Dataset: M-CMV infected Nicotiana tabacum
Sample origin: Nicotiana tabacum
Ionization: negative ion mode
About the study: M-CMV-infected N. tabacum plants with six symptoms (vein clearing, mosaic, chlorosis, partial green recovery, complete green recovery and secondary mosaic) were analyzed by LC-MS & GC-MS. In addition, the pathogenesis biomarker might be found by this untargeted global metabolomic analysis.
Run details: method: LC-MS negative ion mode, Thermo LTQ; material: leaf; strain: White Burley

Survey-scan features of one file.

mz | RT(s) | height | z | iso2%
650.1 | 314 | 2.0e3 | - | -
305.3 | 314 | 1.8e3 | - | -
402.2 | 314 | 1.7e3 | - | -
788.7 | 314 | 1.6e3 | - | -
549.4 | 314 | 1.2e3 | - | -
853.6 | 314 | 1.1e3 | - | -
423.3 | 314 | 9.4e2 | - | -
236.3 | 314 | 7.6e2 | - | -
927.6 | 314 | 7.3e2 | - | -
858.9 | 314 | 7.2e2 | - | -
319.4 | 314 | 5.7e3 | - | -
685.1 | 314 | 4.0e3 | - | -
368.5 | 314 | 9.5e2 | - | -
729.4 | 314 | 7.6e2 | - | -
221.3 | 315 | 4.2e3 | - | -
657.3 | 315 | 3.6e3 | - | -
643.1 | 315 | 3.1e3 | - | -
775.0 | 315 | 3.0e3 | - | -
596.6 | 315 | 2.1e3 | - | -
391.3 | 315 | 1.9e3 | - | -
878.1 | 315 | 1.0e3 | - | -
939.4 | 315 | 7.6e2 | - | -
551.3 | 315 | 4.5e3 | - | -
684.1 | 315 | 4.1e3 | - | -
537.2 | 315 | 3.1e3 | - | -
667.5 | 315 | 2.6e3 | 1 | -
846.7 | 315 | 1.7e3 | - | -
704.8 | 315 | 1.3e3 | - | -
463.4 | 315 | 8.2e2 | - | -
654.7 | 315 | 8.1e2 | - | -
720.5 | 315 | 8.0e2 | - | -
379.3 | 315 | 1.2e3 | - | -
783.0 | 315 | 1.2e3 | - | -
890.2 | 315 | 1.1e3 | - | -
275.3 | 315 | 1.1e3 | - | -
592.6 | 315 | 9.2e2 | - | -
529.3 | 316 | 4.1e3 | 1 | -
876.3 | 316 | 2.1e3 | - | -
674.8 | 316 | 1.8e3 | - | -
380.4 | 316 | 1.3e3 | - | -
